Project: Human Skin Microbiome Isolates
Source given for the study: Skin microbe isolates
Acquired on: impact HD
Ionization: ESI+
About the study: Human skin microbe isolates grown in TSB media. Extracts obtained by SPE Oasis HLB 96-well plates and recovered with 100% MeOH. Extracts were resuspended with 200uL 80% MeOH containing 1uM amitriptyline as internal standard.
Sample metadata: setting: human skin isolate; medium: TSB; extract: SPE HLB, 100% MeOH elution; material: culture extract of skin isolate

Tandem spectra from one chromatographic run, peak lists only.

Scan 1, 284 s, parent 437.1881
strong (>30%): 437.1860
medium (5-30%): 303.1103 148.9880 130.9747
weak (<5%): 129.0749 70.0354 171.0428

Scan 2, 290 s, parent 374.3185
strong (>30%): 255.2170
medium (5-30%): 256.2211 130.9746 148.9872
weak (<5%): 374.3171 257.2208 223.0338 95.0548

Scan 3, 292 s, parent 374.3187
strong (>30%): 255.2165
medium (5-30%): 256.2200 130.9770
weak (<5%): 223.0327 167.0001 374.3187 148.9866 85.0684

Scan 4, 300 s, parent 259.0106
strong (>30%): 130.9754 148.9873
medium (5-30%): 166.9997 166.9547 112.9614 184.9655 98.9450 100.9620 223.0341 131.9770 229.0433 149.9947

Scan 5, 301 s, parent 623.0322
strong (>30%): 540.0042 623.0314 477.9850 558.0150
medium (5-30%): 393.9634 475.9897 455.9825 413.9706 415.9660 331.9445 541.0068 351.9496 289.9316 457.9774 269.9229
weak (<5%): 395.9607 373.9569 290.9149 291.9258 353.9463 125.9647 329.9478 333.9398 391.9655 287.9358

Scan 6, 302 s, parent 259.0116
strong (>30%): 130.9753 148.9885 167.0005
medium (5-30%): 112.9629 166.9547 100.9615 223.0296 184.9692 120.0547 229.0436

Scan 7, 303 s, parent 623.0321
strong (>30%): 540.0037 623.0316 477.9846 558.0151
medium (5-30%): 393.9630 475.9886 455.9824 413.9704 415.9662 331.9435 541.0075 351.9507 289.9313 125.9652 457.9800
weak (<5%): 373.9563 353.9483 269.9246 287.9362 329.9465 290.9149 291.9259 395.9599

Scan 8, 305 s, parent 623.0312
strong (>30%): 540.0040 623.0323 477.9861 558.0150
medium (5-30%): 393.9633 475.9900 455.9821 413.9707 415.9665 331.9451 541.0072 351.9522 289.9313 457.9789
weak (<5%): 353.9475 287.9357 373.9560 125.9649 333.9402 269.9252 291.9267 329.9488 349.9552

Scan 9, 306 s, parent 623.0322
strong (>30%): 540.0048 623.0317 477.9849 558.0161
medium (5-30%): 475.9907 393.9643 455.9831 413.9702 415.9667 331.9439 541.0071 351.9500 289.9320 457.9798
weak (<5%): 478.9838 395.9585 373.9565 269.9230 291.9262 353.9487 290.9149 287.9340 125.9643 333.9393

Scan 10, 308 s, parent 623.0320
strong (>30%): 540.0039 623.0316 477.9857
medium (5-30%): 558.0155 475.9892 393.9642 455.9826 413.9691 415.9659 331.9437 351.9507 541.0081 289.9299 457.9772 353.9484 395.9596
weak (<5%): 291.9272 269.9244 311.9379 373.9572 290.9147 352.9370 478.9804 309.9393 333.9392

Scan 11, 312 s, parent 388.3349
strong (>30%): 283.2508 132.0763
medium (5-30%): 284.2530 388.3338 114.0629 150.0894
weak (<5%): 133.0802 70.0297 88.0421 148.9896

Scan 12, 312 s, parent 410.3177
strong (>30%): 410.3163 132.0761
medium (5-30%): 133.0795 88.0432 299.2465
weak (<5%): 114.0635 130.9760 154.0575 110.0271
